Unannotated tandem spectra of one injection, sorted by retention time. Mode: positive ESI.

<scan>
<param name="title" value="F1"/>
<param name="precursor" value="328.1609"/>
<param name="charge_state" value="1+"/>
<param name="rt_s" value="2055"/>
<productMz>56.9650 68.9950 72.9060 90.0161 91.0471 95.0270 97.0620 99.0341 175.0580 216.1980 221.1780 225.0531 227.0570 239.1160</productMz>
<h>6 7 9 5 6 7 5 27 5 5 86 39 5 100</h>
</scan>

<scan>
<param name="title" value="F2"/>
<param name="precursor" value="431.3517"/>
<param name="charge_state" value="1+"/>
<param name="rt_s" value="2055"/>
<productMz>56.9810 71.0481 72.9500 123.1450 151.0810 163.0210 165.1000 166.0771 167.1241 192.9560 205.0520 207.0791 359.0070 360.9850</productMz>
<h>22 16 33 16 24 22 29 19 76 16 17 18 25 100</h>
</scan>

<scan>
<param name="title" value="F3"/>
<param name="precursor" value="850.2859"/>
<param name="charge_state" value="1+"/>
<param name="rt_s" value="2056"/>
<productMz>149.0110 184.0600 221.0070 223.1300 225.0200 226.0590 227.1341 239.1140 240.1490 241.0771 242.0330 299.9940 668.7151 792.7520</productMz>
<h>21 100 26 47 51 24 26 41 45 30 20 46 56 35</h>
</scan>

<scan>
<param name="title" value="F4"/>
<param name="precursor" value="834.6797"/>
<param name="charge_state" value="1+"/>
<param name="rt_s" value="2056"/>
<productMz>86.0411 124.9600 147.0390 184.1261 314.3900 629.5441 650.6230 651.5690 775.6210</productMz>
<h>7 2 4 100 1 2 1 16 8</h>
</scan>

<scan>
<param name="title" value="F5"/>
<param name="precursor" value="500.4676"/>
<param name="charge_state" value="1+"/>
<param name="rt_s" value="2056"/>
<productMz>58.9051 74.0120 120.9560 185.0700 203.1470 306.2120 315.1660 384.7371 388.1431 401.0030 429.3101 444.4060 483.1600 491.6520</productMz>
<h>3 100 2 5 16 2 2 2 3 4 5 4 3 3</h>
</scan>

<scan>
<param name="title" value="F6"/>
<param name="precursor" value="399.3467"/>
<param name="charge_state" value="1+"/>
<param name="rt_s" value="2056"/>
<productMz>56.9680 71.0550 88.0700 100.9380 111.0280 128.9680 221.0530 249.2490 267.1200 277.1560 295.1360 356.7330 358.7610 373.0040</productMz>
<h>55 26 53 32 32 26 27 100 65 70 38 58 31 30</h>
</scan>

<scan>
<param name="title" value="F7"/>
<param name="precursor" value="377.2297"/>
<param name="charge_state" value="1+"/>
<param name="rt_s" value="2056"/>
<productMz>56.9230 80.9820 102.0980 105.1160 135.0811 148.8620 163.1150 184.9700 223.2060 301.1471 318.3100 331.9680 335.1691 336.1241</productMz>
<h>14 14 69 32 54 11 12 29 37 12 16 11 24 100</h>
</scan>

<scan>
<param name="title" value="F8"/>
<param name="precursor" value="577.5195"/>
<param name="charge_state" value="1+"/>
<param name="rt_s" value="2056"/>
<productMz>66.9881 68.9481 70.9910 80.9741 82.9940 85.0530 95.0310 97.0210 110.9730 123.1620 135.1811 239.2350 265.1920 521.4100</productMz>
<h>46 36 58 98 62 37 100 67 28 33 38 42 52 18</h>
</scan>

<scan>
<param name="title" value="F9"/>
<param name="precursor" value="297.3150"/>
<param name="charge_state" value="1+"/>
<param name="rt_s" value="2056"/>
<productMz>54.9260 56.9730 68.9770 71.0570 73.0151 81.0040 85.0890 91.0251 95.1010 97.0960 225.0700 226.0580 227.0480 282.9930</productMz>
<h>31 37 21 21 26 20 22 21 17 17 40 23 100 24</h>
</scan>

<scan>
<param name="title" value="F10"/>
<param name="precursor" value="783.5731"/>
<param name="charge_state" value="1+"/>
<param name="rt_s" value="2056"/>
<productMz>86.1140 125.0240 147.0010 184.0880 185.0251 578.5590 600.5081 724.5980</productMz>
<h>4 1 2 100 15 2 5 3</h>
</scan>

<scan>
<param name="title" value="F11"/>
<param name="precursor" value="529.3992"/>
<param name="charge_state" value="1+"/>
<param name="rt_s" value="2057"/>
<productMz>85.1110 102.0720 103.1210 104.1360 109.1421 133.1541 145.0110 152.1240 184.0211 258.2041 411.3021 452.3340 473.2480 511.4791</productMz>
<h>2 13 4 69 1 1 2 1 100 1 1 3 3 17</h>
</scan>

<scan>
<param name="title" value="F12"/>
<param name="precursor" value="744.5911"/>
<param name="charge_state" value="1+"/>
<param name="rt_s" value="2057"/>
<productMz>86.0950 125.0940 184.0421 184.8390 413.7680 455.7600 496.7511 497.8730 511.8290 512.7420 539.8500 603.5651 621.7321 622.0840</productMz>
<h>4 2 100 3 2 3 2 2 2 3 8 19 6 3</h>
</scan>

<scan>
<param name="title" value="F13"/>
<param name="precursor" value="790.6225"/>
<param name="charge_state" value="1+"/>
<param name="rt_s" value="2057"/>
<productMz>70.9451 86.0630 87.0541 104.0910 124.9700 146.9200 184.0510 185.1071 186.0941 186.9101 607.5400 649.7300 731.5670 790.6190</productMz>
<h>2 5 2 1 1 2 100 24 14 2 6 2 8 12</h>
</scan>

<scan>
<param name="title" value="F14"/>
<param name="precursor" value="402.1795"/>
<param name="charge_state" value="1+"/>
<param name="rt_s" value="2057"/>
<productMz>99.0390 99.9331 149.0120 149.9890 171.1940 221.0081 222.1830 225.0310 225.9960 238.9750 240.0690 296.1300 299.9901 313.9331</productMz>
<h>100 34 12 10 14 16 14 30 31 13 19 32 11 12</h>
</scan>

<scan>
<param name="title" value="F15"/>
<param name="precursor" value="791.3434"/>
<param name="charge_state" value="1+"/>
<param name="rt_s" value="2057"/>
<productMz>86.1091 146.9890 184.0350 185.0290 186.0811 262.0771 264.2530 314.2800 315.2581 427.3010 609.4080 651.4321 733.5580 775.4910</productMz>
<h>7 4 100 4 2 2 6 15 36 2 6 4 12 10</h>
</scan>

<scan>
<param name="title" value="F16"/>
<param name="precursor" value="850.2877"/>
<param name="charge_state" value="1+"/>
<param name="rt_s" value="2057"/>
<productMz>166.9910 184.0600 221.1240 222.9850 225.0020 226.0330 227.0580 239.0961 240.0740 241.0000 297.1640 299.0700 300.1480 300.8550</productMz>
<h>33 100 53 34 82 24 50 68 37 60 28 33 24 22</h>
</scan>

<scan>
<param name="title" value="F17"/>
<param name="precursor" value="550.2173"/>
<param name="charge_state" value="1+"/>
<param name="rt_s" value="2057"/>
<productMz>221.0730 222.1700 225.0780 227.0491 239.0660 240.0930 241.0420 356.9791 384.7910 426.6870 427.0840 468.8500 497.2360 510.8270</productMz>
<h>9 9 8 7 10 13 14 11 100 30 25 31 9 13</h>
</scan>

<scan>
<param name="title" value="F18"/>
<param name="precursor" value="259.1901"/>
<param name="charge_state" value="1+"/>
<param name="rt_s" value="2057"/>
<productMz>55.0120 56.9430 81.0560 100.9870 111.0281 122.9750 128.9741 135.1510 147.0930 148.9520 175.0110 203.2140 217.0570 241.2770</productMz>
<h>33 63 48 49 58 100 41 37 43 31 37 45 61 42</h>
</scan>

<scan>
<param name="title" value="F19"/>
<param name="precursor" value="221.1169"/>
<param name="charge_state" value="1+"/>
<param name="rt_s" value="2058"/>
<productMz>56.9040 72.9880 73.9800 86.9330 91.0420 92.0611 96.0800 138.0450 142.8530 162.0630 166.0070 176.1340 180.0791 194.0950</productMz>
<h>13 100 54 11 80 55 11 10 7 10 9 7 21 7</h>
</scan>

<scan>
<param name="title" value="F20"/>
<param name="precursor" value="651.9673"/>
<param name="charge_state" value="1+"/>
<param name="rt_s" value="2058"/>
<productMz>338.3580 355.7390 383.9940 398.6530 399.7310 425.8500 440.7451 468.0230 482.8350 509.9970 524.9660 551.9171 584.0510 633.8080</productMz>
<h>7 10 13 9 11 39 19 44 16 56 43 100 25 48</h>
</scan>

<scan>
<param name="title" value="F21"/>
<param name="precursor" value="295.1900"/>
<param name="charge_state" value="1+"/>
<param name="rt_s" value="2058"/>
<productMz>57.0061 73.0251 91.0080 109.1230 137.0000 149.0850 193.1740 221.1231 222.1650 225.0860 227.0810 239.1110 249.1640 277.1581</productMz>
<h>14 23 23 2 3 2 2 5 3 100 16 2 4 3</h>
</scan>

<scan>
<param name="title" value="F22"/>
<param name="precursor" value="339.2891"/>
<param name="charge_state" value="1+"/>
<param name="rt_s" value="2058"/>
<productMz>54.9220 57.0630 69.0520 71.0541 83.0580 95.0960 97.0960 98.0680 111.1380 113.9970 121.1300 135.1111 282.9670 322.4020</productMz>
<h>31 92 78 45 100 56 84 31 45 26 31 39 27 44</h>
</scan>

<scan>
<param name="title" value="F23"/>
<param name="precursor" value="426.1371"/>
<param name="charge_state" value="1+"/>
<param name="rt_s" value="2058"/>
<productMz>69.0000 70.9950 101.0360 229.0201 231.1160 271.0570 288.9731 349.0360 354.2790 355.7900 357.7750 383.8730 384.4290 408.4450</productMz>
<h>4 6 19 79 8 69 12 34 6 100 5 33 4 5</h>
</scan>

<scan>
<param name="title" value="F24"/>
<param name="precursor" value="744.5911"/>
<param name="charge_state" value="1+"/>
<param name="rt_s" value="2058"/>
<productMz>81.0080 125.0090 146.9160 184.0360 185.0420 185.9980 414.8120 498.8440 513.7990 540.8720 599.4730 604.5740 621.6090 622.8450</productMz>
<h>2 1 2 100 15 1 3 2 2 2 3 9 15 2</h>
</scan>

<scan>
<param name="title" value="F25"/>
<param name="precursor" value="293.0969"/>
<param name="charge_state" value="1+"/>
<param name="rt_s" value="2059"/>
<productMz>58.9010 68.9930 81.0880 95.0370 97.0711 101.0441 122.9700 137.0421 149.0190 174.9070 197.0880 237.0580 251.0460 275.0590</productMz>
<h>8 7 6 4 6 64 100 5 20 4 17 4 5 5</h>
</scan>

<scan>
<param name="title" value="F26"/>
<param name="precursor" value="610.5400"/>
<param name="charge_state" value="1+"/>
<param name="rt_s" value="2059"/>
<productMz>81.0020 83.0210 95.0591 262.1890 264.2560 283.2620 313.2440 339.3460 354.8820 356.9861 422.7680 465.1250 577.2850 577.6490</productMz>
<h>11 13 9 24 33 13 82 91 13 14 9 9 10 100</h>
</scan>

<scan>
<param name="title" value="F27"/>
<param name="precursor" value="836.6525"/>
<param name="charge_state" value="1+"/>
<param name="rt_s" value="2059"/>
<productMz>86.0281 125.0971 146.9310 184.0560 185.0170 361.2640 362.2370 477.4060 632.5760 653.6080 654.6910 655.5071 778.7070 779.4040</productMz>
<h>12 2 5 100 15 4 2 2 2 2 78 1 47 2</h>
</scan>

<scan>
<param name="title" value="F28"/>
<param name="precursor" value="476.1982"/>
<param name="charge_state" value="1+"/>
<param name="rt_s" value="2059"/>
<productMz>142.0700 148.9260 150.9260 166.9971 223.0620 224.2770 225.0101 226.1430 226.9730 240.1390 241.0380 300.0700 300.9311 372.0190</productMz>
<h>100 29 30 39 39 30 30 37 63 33 46 41 46 32</h>
</scan>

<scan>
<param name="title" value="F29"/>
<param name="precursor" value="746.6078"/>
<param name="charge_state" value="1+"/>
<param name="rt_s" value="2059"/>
<productMz>80.9650 86.0931 103.9970 125.0721 137.0680 146.9330 184.0791 184.9950 186.0961 286.2460 287.2750 601.4540 606.3680 623.5530</productMz>
<h>1 5 1 1 1 6 100 14 1 5 8 3 2 9</h>
</scan>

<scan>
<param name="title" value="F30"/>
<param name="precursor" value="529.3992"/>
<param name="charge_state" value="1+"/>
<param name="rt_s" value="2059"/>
<productMz>59.9200 80.9370 86.0420 87.0770 102.0670 103.1370 104.0951 105.0860 184.0470 185.0860 202.1381 369.4110 512.3550 513.4291</productMz>
<h>4 5 4 4 7 4 89 12 100 14 4 23 27 9</h>
</scan>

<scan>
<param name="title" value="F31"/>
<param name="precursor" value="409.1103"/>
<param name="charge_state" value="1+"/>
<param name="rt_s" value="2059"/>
<productMz>95.0270 101.0260 123.0201 210.9840 229.0370 230.8590 247.1280 271.0240 288.8820 304.1450 349.3430 354.7271 381.3080 391.1580</productMz>
<h>3 2 4 7 100 8 2 69 3 2 2 2 2 5</h>
</scan>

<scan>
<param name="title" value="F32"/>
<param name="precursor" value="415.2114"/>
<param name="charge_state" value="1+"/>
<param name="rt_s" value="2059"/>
<productMz>71.0470 72.9701 74.0611 91.0381 101.0990 119.0841 120.0421 129.0440 135.0260 216.1231 255.0371 307.1690 344.7970 346.0521</productMz>
<h>3 5 6 7 4 100 61 4 4 3 3 3 4 6</h>
</scan>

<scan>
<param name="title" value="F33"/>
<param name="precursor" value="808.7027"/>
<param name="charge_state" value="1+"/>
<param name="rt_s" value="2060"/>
<productMz>86.0670 125.0400 146.9850 184.0540 185.0110 264.2880 603.5391 625.6271 628.7490 749.5881</productMz>
<h>6 2 7 100 3 8 4 17 1 9</h>
</scan>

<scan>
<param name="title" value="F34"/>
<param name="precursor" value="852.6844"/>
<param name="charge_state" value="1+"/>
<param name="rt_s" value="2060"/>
<productMz>86.0721 124.9861 184.1530 184.8780 283.0580 284.3351 293.8540 359.6610 555.2261 575.4530 669.6970 719.9810 793.6290 834.7370</productMz>
<h>7 2 100 4 2 2 1 2 1 2 13 1 9 1</h>
</scan>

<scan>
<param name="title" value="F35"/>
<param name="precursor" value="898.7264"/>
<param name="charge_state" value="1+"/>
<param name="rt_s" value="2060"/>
<productMz>86.0851 103.9251 123.1081 124.9320 146.8530 183.9971 185.0060 282.2880 452.0710 649.5720 716.7161 780.6481 840.8150 881.5740</productMz>
<h>7 2 3 3 2 100 13 2 1 2 2 3 1 2</h>
</scan>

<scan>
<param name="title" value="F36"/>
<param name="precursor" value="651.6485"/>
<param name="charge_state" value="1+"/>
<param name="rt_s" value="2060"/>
<productMz>264.2590 266.2250 282.2570 283.2050 338.3711 383.7050 425.7531 467.8720 509.8510 524.9191 551.8021 583.8220 615.5760 633.7141</productMz>
<h>17 12 15 14 18 11 22 33 34 35 54 12 12 100</h>
</scan>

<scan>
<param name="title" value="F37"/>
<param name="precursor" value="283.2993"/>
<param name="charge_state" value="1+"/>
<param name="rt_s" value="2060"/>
<productMz>54.9771 56.9700 88.0500 142.0921</productMz>
<h>10 1 36 100</h>
</scan>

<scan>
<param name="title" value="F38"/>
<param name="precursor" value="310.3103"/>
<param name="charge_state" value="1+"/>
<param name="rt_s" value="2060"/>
<productMz>57.0311 58.9380 60.0390 69.0601 83.0691 85.0850 97.0041 100.0530 101.0540 109.0760 111.1150 123.0350 149.0121 265.1171</productMz>
<h>49 69 18 19 32 15 31 15 100 15 15 19 17 32</h>
</scan>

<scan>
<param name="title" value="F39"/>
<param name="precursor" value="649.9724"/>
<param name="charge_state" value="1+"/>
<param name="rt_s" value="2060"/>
<productMz>252.1681 253.2971 263.1681 264.3290 265.2300 423.8741 438.8271 465.8580 480.8351 507.9700 522.8961 550.0030 582.0790 631.6630</productMz>
<h>13 19 20 100 40 20 13 20 24 38 23 52 22 19</h>
</scan>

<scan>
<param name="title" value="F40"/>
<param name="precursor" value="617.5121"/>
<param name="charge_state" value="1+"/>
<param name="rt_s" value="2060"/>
<productMz>262.1740 356.7580 357.9280 372.6830 384.7470 385.2750 385.6730 400.8310 427.6630 428.0520 469.7290 484.8780 511.8911 554.0171</productMz>
<h>34 49 45 35 38 45 96 82 100 41 50 39 68 37</h>
</scan>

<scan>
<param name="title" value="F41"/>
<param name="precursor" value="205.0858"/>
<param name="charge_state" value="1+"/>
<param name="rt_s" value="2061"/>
<productMz>87.0730 88.1150 107.0700 119.0670 124.0011 125.1101 136.0230 146.0651 150.0250 163.1430 164.1850 164.8740 178.1200 188.1680</productMz>
<h>32 44 36 61 35 35 35 74 100 35 32 40 88 67</h>
</scan>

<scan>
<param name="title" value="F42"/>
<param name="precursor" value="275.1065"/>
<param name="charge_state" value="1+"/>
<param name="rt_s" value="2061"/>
<productMz>56.9691 71.0220 81.0020 95.1190 105.0370 111.0940 123.1150 135.0790 148.9200 165.1490 173.1350 196.9070 201.1610 257.2111</productMz>
<h>18 8 8 8 100 12 29 9 10 10 10 45 16 26</h>
</scan>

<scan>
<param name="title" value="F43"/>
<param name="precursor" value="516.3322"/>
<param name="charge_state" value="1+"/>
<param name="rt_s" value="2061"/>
<productMz>56.9800 85.1220 88.1010 95.1091 102.1291 119.1210 120.9491 126.8740 133.1140 327.2821 355.1071 415.2080 415.6611 499.4490</productMz>
<h>7 7 5 3 100 35 4 4 6 20 20 5 5 6</h>
</scan>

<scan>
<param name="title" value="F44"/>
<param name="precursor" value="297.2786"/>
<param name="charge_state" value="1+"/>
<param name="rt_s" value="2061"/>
<productMz>54.9351 56.9950 68.9851 70.9970 72.9840 81.0471 83.0230 91.0790 93.0640 97.1350 225.0520 226.9120 279.1581 282.9771</productMz>
<h>39 31 27 17 22 27 16 31 14 28 45 100 14 23</h>
</scan>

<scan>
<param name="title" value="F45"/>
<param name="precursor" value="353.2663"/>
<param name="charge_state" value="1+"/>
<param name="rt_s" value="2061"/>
<productMz>56.9920 68.8890 70.9610 83.0180 85.0170 95.0730 99.1020 121.1441 123.0700 151.0070 177.0120 265.2551 297.1261 335.2931</productMz>
<h>73 43 40 44 38 29 100 27 23 24 27 22 29 42</h>
</scan>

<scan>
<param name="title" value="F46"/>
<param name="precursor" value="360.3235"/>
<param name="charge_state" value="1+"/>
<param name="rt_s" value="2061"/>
<productMz>56.9320 84.9930 95.0761 99.0130 121.1640 123.1210 129.0031 135.0370 139.0450 163.0121 185.0740 301.2860 319.0651 343.1530</productMz>
<h>28 22 39 37 24 18 100 17 19 33 39 19 35 29</h>
</scan>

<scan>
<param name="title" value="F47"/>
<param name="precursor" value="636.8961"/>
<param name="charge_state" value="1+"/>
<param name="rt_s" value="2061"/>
<productMz>95.0000 264.2411 265.2180 266.2300 339.3881 444.8411 487.7841 498.9711 514.9160 541.0050 603.2571 603.6340 620.6370 621.2690</productMz>
<h>11 25 59 21 100 14 15 11 17 15 10 51 53 13</h>
</scan>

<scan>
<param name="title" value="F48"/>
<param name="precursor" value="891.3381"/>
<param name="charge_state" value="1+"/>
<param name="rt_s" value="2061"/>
<productMz>146.9440 313.0930 314.3871 520.5280 601.5001 623.6050 629.6810 650.6700 690.8401 747.4390 786.6100 806.6110 833.7060 874.2670</productMz>
<h>29 10 87 9 17 57 15 9 8 38 11 100 15 18</h>
</scan>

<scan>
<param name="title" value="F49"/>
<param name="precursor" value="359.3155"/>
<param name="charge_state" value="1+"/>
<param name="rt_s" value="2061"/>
<productMz>54.9510 56.9660 70.9630 80.9990 83.0751 95.0960 96.9480 99.0151 99.9660 109.1441 177.0480 226.1220 270.2411 341.3190</productMz>
<h>6 12 5 8 5 5 4 100 43 6 4 8 17 9</h>
</scan>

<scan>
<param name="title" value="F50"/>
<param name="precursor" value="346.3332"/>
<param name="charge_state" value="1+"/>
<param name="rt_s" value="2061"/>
<productMz>56.9250 83.0980 88.0420 97.0800 99.0300 102.0550 107.1231 109.1200 120.9570 135.1111 241.2170 246.1580 300.1060 329.1241</productMz>
<h>20 52 32 44 100 41 27 19 19 30 18 52 19 19</h>
</scan>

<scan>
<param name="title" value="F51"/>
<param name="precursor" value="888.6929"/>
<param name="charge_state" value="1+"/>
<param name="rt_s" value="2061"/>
<productMz>123.0841 125.0511 164.9870 184.0940 259.0240 265.2060 271.3320 342.2681 345.1580 359.1130 504.2710 595.4670 605.4551 830.5421</productMz>
<h>42 35 100 67 59 61 41 54 46 39 30 35 32 59</h>
</scan>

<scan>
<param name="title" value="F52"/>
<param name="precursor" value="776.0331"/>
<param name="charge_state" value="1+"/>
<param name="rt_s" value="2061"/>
<productMz>315.3850 384.8870 426.8030 441.8680 468.7881 483.8400 510.9911 514.8870 542.9431 552.9050 578.9821 591.9241 606.0281 715.8911</productMz>
<h>18 25 50 20 58 23 100 43 49 23 52 23 36 43</h>
</scan>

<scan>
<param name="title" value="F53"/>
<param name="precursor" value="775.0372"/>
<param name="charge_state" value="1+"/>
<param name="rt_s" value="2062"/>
<productMz>184.0830 314.2061 315.2981 398.8060 425.8410 440.7480 467.8270 482.7921 509.9750 541.9470 577.9990 590.9720 604.8491 715.1251</productMz>
<h>15 29 100 6 12 7 14 8 21 16 11 7 8 12</h>
</scan>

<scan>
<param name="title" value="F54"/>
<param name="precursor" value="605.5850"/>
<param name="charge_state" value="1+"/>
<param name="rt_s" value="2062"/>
<productMz>67.0460 69.0240 81.0240 83.0540 85.0780 95.0950 97.0131 109.0190 225.0600 264.2050 265.2271 299.2260 346.3590 570.6141</productMz>
<h>5 6 12 6 7 14 6 7 5 27 26 99 100 73</h>
</scan>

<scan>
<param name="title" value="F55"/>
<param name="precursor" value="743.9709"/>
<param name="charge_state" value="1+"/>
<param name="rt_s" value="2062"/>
<productMz>184.0470 384.7371 412.6980 413.0291 427.6680 454.8310 469.9020 496.8290 511.8730 525.9500 538.8730 578.9620 620.8931 701.8621</productMz>
<h>26 11 28 20 20 54 33 52 70 20 89 16 100 12</h>
</scan>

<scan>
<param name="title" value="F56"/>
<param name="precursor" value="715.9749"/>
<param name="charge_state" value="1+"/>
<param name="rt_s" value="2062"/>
<productMz>356.8791 384.7460 399.7321 400.7890 426.7670 441.6941 468.8040 483.8151 510.9220 514.8850 542.9260 578.9440 591.9371 606.0181</productMz>
<h>25 91 23 23 81 31 77 27 100 39 44 58 26 45</h>
</scan>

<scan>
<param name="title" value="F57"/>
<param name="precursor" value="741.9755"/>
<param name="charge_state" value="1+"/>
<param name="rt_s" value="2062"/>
<productMz>184.1100 410.8130 425.7291 452.8200 467.7061 494.7950 495.1790 509.7170 523.9250 536.8351 576.7340 618.5790 619.0800 741.9780</productMz>
<h>29 62 37 56 53 49 33 61 21 88 25 39 100 43</h>
</scan>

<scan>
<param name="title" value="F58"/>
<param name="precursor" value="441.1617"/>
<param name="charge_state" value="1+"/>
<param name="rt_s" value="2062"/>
<productMz>95.0970 99.0191 109.0780 135.1041 153.1091 159.1001 181.1240 265.1541 315.0730 352.0470 356.7000 357.1280 381.2530 385.2510</productMz>
<h>5 100 3 4 4 9 4 4 3 39 7 5 7 4</h>
</scan>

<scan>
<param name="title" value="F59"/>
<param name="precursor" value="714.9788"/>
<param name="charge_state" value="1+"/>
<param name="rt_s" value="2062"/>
<productMz>355.7531 398.8111 399.7531 425.7460 440.8230 467.9460 482.9030 509.9570 513.8660 541.7870 563.0000 563.9510 577.9340 604.9481</productMz>
<h>29 24 19 67 36 74 37 100 49 26 18 22 55 37</h>
</scan>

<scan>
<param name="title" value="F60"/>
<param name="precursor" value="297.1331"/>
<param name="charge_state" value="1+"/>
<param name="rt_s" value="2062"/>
<productMz>54.9731 56.9790 69.0350 72.9251 81.0250 83.0990 90.9900 93.0581 225.1340 226.0480 227.0551 279.1830 281.0391 282.9620</productMz>
<h>59 40 21 31 40 17 30 17 42 19 100 14 15 28</h>
</scan>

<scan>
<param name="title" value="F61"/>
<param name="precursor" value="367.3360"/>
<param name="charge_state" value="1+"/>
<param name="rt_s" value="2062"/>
<productMz>57.0210 69.0940 81.0260 83.0610 109.0200 111.1160 123.1380 133.0591 144.9961 158.9570 197.1001 226.0470 243.9660 349.2180</productMz>
<h>8 6 8 5 4 5 5 4 4 6 100 11 6 5</h>
</scan>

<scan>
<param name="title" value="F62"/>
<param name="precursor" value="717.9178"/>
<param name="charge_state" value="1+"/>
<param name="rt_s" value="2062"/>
<productMz>184.0440 386.7170 427.7101 428.7750 470.5240 470.9010 485.8380 495.8651 512.9141 516.8710 523.9030 580.8870 593.9620 608.0470</productMz>
<h>97 59 29 100 27 39 33 29 68 45 58 72 31 37</h>
</scan>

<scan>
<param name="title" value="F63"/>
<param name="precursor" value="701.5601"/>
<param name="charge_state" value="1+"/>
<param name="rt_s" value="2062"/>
<productMz>88.9950 132.9641 184.0831 184.9990 221.2030 222.9890 240.1331 283.0710 297.1370 300.1290 355.0260 552.9561 561.6440 578.4810</productMz>
<h>3 2 100 17 3 2 2 2 3 2 7 2 3 4</h>
</scan>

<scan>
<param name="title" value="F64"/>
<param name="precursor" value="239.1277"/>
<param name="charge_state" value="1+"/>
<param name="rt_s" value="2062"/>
<productMz>56.9131 59.0020 72.9640 81.0940 89.0780 91.0180 95.0750 97.0190 105.0900 109.0230 123.1111 163.0571 164.9751 221.0640</productMz>
<h>34 16 27 21 29 60 16 16 28 23 18 17 18 100</h>
</scan>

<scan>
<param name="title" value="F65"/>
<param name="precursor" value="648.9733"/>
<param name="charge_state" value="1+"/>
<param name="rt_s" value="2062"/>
<productMz>252.1980 262.1731 264.2801 280.2521 282.3040 356.7691 398.8260 400.4871 464.7671 507.0031 521.8201 548.9670 580.9691 630.7550</productMz>
<h>13 45 100 8 18 13 6 7 14 8 9 19 10 22</h>
</scan>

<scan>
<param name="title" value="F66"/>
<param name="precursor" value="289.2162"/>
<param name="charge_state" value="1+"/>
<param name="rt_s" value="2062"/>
<productMz>54.9090 57.0390 68.9350 71.0261 81.0340 85.0820 99.0060 109.0431 121.0550 123.0450 163.0770 229.1580 243.2890 271.2650</productMz>
<h>34 29 26 18 29 38 100 22 40 20 24 19 23 47</h>
</scan>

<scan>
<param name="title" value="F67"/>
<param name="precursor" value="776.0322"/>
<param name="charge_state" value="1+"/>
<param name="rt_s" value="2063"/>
<productMz>386.9080 427.7260 428.8481 443.7810 469.9270 470.9630 513.0320 516.7690 528.9551 544.8270 580.9310 593.9930 608.0541 718.0250</productMz>
<h>20 19 54 18 19 47 100 53 23 48 45 20 49 55</h>
</scan>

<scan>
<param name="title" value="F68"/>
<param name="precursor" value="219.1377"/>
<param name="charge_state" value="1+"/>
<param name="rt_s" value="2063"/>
<productMz>54.9831 58.9761 70.0130 82.9910 83.9990 100.0820 100.9340 101.9110 110.9890 112.1350 129.0051 155.0300 155.9520 173.9740</productMz>
<h>8 3 4 7 4 100 7 5 10 16 4 7 23 13</h>
</scan>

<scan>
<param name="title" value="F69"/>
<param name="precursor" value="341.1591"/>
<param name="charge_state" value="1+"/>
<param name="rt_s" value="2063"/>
<productMz>54.9290 57.0001 69.0030 70.9930 72.9861 74.9600 81.0910 83.0500 85.0570 88.0551 91.0861 95.0451 99.0591 324.9420</productMz>
<h>17 11 3 8 44 3 5 5 5 5 40 4 100 20</h>
</scan>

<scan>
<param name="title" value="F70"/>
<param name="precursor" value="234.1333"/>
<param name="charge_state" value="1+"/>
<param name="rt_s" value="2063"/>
<productMz>44.9700 54.9760 70.9360 82.9750 88.9930 99.0260 101.0280 111.0451 129.0320 146.9630 155.0320 173.0050 198.9641 217.0611</productMz>
<h>29 14 10 10 18 10 10 56 10 18 69 100 11 86</h>
</scan>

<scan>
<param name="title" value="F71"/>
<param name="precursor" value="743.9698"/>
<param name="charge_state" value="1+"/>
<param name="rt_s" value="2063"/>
<productMz>184.0240 413.9140 428.8130 455.8050 469.8280 470.8500 484.8590 497.9391 511.8800 512.8040 538.9490 539.8751 579.8680 621.9830</productMz>
<h>55 14 15 24 18 20 17 44 15 70 33 100 16 66</h>
</scan>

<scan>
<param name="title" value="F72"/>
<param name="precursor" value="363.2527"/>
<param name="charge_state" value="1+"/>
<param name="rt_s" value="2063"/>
<productMz>56.9611 57.9620 85.0721 88.9790 97.0320 99.1050 101.9631 108.9880 122.9460 148.9451 163.0941 202.1460 250.9250 284.2740</productMz>
<h>25 2 2 2 1 2 1 2 2 100 1 3 5 1</h>
</scan>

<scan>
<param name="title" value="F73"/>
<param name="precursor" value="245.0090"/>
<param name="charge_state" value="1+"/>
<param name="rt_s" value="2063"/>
<productMz>54.9621 55.9210 73.0320 81.1161 83.0971 84.1031 99.1330 118.9350 145.0030 149.1730 160.8020 162.9140 185.1210 216.9490</productMz>
<h>80 28 32 36 85 60 84 26 64 33 87 100 31 69</h>
</scan>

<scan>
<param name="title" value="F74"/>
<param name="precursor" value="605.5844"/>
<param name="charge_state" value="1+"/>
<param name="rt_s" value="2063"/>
<productMz>81.0980 97.0920 109.1401 237.2171 265.3330 299.2930 299.7200 300.2000 346.3711 347.4120 565.0211 571.6110 572.1010 588.6970</productMz>
<h>10 9 9 9 11 58 9 52 49 100 11 93 9 18</h>
</scan>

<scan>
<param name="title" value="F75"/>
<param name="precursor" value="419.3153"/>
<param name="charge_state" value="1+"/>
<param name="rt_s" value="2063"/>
<productMz>56.9230 71.0350 72.0360 80.9841 85.0000 86.0120 148.9220 149.9480 151.0330 171.0770 172.1980 341.2470 379.1051 403.2870</productMz>
<h>41 59 21 14 37 18 48 50 28 100 82 17 12 20</h>
</scan>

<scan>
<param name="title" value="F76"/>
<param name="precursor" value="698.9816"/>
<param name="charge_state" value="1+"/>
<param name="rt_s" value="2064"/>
<productMz>149.0661 167.0580 220.9951 222.0600 225.1270 226.0350 239.0790 240.0961 295.2101 299.1320 300.1780 369.1980 370.1650 634.9771</productMz>
<h>38 33 70 34 50 49 100 53 51 69 33 29 66 40</h>
</scan>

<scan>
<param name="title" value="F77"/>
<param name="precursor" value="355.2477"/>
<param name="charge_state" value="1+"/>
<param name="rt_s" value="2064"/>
<productMz>57.0080 73.0350 91.0390 95.0320 109.0990 123.0691 149.1160 165.0810 221.0430 249.2470 267.1140 268.9840 277.2730 284.9960</productMz>
<h>23 61 62 7 6 8 6 7 6 24 21 15 12 100</h>
</scan>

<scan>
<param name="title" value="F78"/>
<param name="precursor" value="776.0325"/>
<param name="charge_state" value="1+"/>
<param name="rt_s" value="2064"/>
<productMz>387.6940 428.7630 429.6960 471.1230 471.9090 483.1671 512.9380 513.8550 517.8930 529.6060 545.8770 581.9180 609.0770 719.0160</productMz>
<h>41 48 38 37 72 42 47 98 38 43 52 50 74 100</h>
</scan>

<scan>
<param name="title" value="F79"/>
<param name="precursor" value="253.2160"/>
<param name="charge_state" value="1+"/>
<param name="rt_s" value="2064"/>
<productMz>57.0311 68.9050 71.0620 95.0950 97.0090 98.9820 109.0110 123.0561 141.0380 197.0551 210.9820 228.8560 229.1900 235.0510</productMz>
<h>68 25 30 31 22 84 21 43 75 100 21 33 32 23</h>
</scan>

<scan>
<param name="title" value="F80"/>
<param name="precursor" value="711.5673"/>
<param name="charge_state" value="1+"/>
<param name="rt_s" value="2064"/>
<productMz>99.0461 122.9890 135.0441 272.2300 343.1910 422.8370 464.9041 570.2300 570.5720 571.3280 599.6610 613.4911 652.4741 655.5870</productMz>
<h>5 4 6 6 6 9 7 6 100 4 9 8 5 13</h>
</scan>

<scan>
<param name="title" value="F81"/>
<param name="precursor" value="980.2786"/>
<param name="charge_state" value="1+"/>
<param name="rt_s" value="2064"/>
<productMz>148.9760 166.9311 220.7990 221.2561 224.9830 239.0130 284.9360 299.0981 355.0340 359.0970 415.0850 429.1310 502.9810 655.7380</productMz>
<h>19 26 11 35 20 29 18 100 30 46 10 24 11 10</h>
</scan>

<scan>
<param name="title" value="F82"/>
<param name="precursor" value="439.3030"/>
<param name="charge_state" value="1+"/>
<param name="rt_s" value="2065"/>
<productMz>56.9550 85.0351 95.1340 102.1400 118.9900 120.9581 122.9850 151.1681 186.9740 327.0681 379.3070 383.0991 403.3931 421.2121</productMz>
<h>12 3 5 5 3 2 3 3 2 99 13 100 2 4</h>
</scan>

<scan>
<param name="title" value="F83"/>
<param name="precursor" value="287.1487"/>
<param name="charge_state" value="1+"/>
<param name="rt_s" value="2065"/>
<productMz>54.8930 57.0040 68.9200 81.0170 99.0370 109.0240 111.0590 117.1450 121.1200 123.0940 125.0000 135.1730 227.1490 269.0700</productMz>
<h>19 34 32 20 100 19 45 17 15 20 15 17 20 34</h>
</scan>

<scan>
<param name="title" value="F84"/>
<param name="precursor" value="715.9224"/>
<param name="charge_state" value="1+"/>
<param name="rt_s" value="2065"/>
<productMz>356.7460 384.7700 399.7661 426.6720 427.0240 441.7760 468.8271 483.8310 511.0060 514.8311 542.8750 578.9460 591.9741 605.9921</productMz>
<h>38 80 31 38 44 43 83 36 100 48 39 64 28 47</h>
</scan>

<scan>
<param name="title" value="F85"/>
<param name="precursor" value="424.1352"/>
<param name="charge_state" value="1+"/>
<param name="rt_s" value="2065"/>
<productMz>54.9540 68.9111 89.0020 99.0331 133.0010 142.8810 238.9580 339.1600 352.0171 353.9400 354.3540 356.9871 360.3340 397.4760</productMz>
<h>4 3 6 100 7 4 5 4 5 15 4 5 4 4</h>
</scan>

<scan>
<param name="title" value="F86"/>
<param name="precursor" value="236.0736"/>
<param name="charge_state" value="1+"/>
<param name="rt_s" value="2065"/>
<productMz>55.9571 56.9821 58.0040 58.9840 77.0510 95.0161 104.0610 105.1140 123.1060 133.1160 141.0340 179.0870 180.1330 219.0590</productMz>
<h>12 29 7 7 11 41 16 11 6 8 42 10 31 100</h>
</scan>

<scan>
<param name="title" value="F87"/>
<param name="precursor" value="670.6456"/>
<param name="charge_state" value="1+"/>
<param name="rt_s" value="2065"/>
<productMz>109.0670 296.1440 314.3140 340.3191 358.3020 383.1420 397.2610 411.3311 551.5750 652.6780</productMz>
<h>1 2 1 100 18 2 3 1 1 2</h>
</scan>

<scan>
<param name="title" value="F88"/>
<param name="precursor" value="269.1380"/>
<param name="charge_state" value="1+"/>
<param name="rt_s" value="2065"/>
<productMz>57.0310 70.9891 85.0770 88.1000 95.0900 99.0480 100.1120 103.1060 153.9801 158.1550 185.0860 186.0330 228.0360 251.9361</productMz>
<h>46 20 12 10 8 100 49 10 12 11 8 10 20 9</h>
</scan>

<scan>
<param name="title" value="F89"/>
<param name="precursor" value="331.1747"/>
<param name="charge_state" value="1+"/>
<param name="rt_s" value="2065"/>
<productMz>56.9641 71.0141 80.9361 85.0891 90.9960 95.0200 99.0270 107.9331 149.1270 177.0421 228.9931 271.0500 275.1100 313.2250</productMz>
<h>13 16 11 9 12 9 100 16 14 9 27 16 8 8</h>
</scan>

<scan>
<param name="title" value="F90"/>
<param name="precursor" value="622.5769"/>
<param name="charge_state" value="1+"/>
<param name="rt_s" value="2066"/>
<productMz>252.2110 263.8690 264.2590 282.2660 321.2410 325.3800 340.2870 414.6750 429.5170 456.8111 513.8130 539.7310 540.7880 604.5801</productMz>
<h>10 5 85 21 36 100 6 8 8 12 10 5 15 15</h>
</scan>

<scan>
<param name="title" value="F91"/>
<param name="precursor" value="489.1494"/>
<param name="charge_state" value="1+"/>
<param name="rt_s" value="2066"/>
<productMz>73.0151 104.9741 109.0611 123.0401 327.2420 328.2850 377.3530 393.0740 400.9020 401.2821 411.0851 418.9050 433.0441 471.3590</productMz>
<h>24 100 10 53 20 21 16 20 39 15 78 88 13 12</h>
</scan>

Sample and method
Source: Homo sapiens
Acquired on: Orbitrap Eclipse
Method: MS/MS in quadrupole linear ion trap
Material: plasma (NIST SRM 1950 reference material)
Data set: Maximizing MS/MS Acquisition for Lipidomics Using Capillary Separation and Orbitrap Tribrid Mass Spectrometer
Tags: lipidomics, nanoLC, tribrid instrument
Accession: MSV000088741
